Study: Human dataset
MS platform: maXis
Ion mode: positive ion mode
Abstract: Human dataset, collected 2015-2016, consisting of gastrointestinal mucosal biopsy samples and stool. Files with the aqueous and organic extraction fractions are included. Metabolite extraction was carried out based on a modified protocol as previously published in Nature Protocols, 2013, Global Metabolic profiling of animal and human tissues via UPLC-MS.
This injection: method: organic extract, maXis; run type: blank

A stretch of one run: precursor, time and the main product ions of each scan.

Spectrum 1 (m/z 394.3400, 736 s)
394.341 100
323.252 11
322.252 11
245.155 10
209.086 10
173.010 10
170.996 18
134.095 30
133.974 12
116.970 13

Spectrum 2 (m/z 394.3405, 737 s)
394.341 100
324.260 2
323.255 5
322.249 5
190.996 2
187.004 2
158.993 2
135.099 3
134.094 20
126.963 2

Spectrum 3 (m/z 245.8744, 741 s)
189.105 11
186.123 9
177.065 8
176.093 7
165.113 12
148.083 31
140.968 8
132.079 9
125.088 10
124.085 100

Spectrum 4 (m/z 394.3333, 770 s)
394.335 100
349.216 8
309.203 6
281.120 8
210.121 7
197.126 7
173.004 10
134.114 7
134.092 30
128.982 8

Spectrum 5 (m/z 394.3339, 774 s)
394.333 100
379.179 7
346.193 7
322.317 8
229.158 7
189.105 7
163.030 7
150.100 8
134.092 21
124.086 7

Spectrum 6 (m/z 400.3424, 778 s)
400.344 100
384.317 11
353.663 6
323.718 5
284.285 5
247.921 5
246.918 6
159.968 5
149.023 5
147.013 6

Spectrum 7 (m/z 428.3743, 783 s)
428.371 100
426.366 10
387.221 10
243.212 11
223.085 10
221.976 10
190.896 13
184.883 10
171.003 12
165.100 10

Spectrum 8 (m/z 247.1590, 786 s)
245.215 12
231.167 9
191.083 9
189.113 12
148.082 24
134.035 9
125.086 9
124.084 100
121.073 10
107.091 11

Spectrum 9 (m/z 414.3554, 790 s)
414.357 100
400.426 6
371.207 6
347.102 5
309.016 6
246.183 5
192.073 5
191.028 5
142.975 7
95.079 6

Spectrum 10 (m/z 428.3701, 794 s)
428.372 100
389.173 12
365.382 12
313.142 10
309.152 10
298.217 12
245.077 10
190.893 12
158.960 10
95.084 10

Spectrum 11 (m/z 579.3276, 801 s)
579.326 100
576.465 16
373.227 13
291.937 14
235.250 18
227.082 15
216.093 16
184.096 15
184.061 17
158.968 18

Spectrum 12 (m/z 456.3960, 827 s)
456.395 100
453.402 7
442.376 9
441.361 13
344.161 7
335.088 7
321.217 10
286.892 9
274.099 10
232.988 9

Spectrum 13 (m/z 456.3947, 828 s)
456.395 100
454.274 8
371.151 6
359.250 6
345.889 5
327.211 9
281.190 5
233.084 6
191.098 11
173.121 8

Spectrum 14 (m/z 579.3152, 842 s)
579.316 100
577.386 9
576.492 10
576.379 13
375.994 9
327.202 9
315.194 10
203.053 15
182.065 14
170.082 9

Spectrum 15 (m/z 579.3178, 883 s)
579.315 100
428.128 7
376.049 8
373.272 8
327.236 8
327.209 10
309.095 8
308.093 8
242.005 10
241.066 10

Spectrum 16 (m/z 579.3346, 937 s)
579.336 100
576.422 10
373.223 21
329.225 11
327.224 26
265.209 12
255.062 13
227.058 10
158.959 12
139.037 11

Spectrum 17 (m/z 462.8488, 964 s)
461.265 14
355.198 12
329.170 12
294.937 23
279.153 13
190.015 12
161.070 13
158.964 100
147.997 12
90.981 14

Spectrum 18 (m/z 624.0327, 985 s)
624.036 3
622.029 100
558.014 4
541.008 2
540.005 14
477.990 5
475.995 3
455.988 2
413.977 2
393.969 4

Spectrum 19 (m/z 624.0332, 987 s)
624.032 4
622.029 100
558.014 5
540.007 16
477.988 5
475.992 4
455.985 4
413.976 3
393.970 3
331.952 3

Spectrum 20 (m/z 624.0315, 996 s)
624.030 2
622.029 100
558.015 4
540.005 12
477.988 6
475.992 3
455.986 2
393.968 3

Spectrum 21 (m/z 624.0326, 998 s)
624.033 3
622.029 100
558.014 4
540.004 13
477.988 5
475.993 2
455.986 3
413.975 2
393.968 3
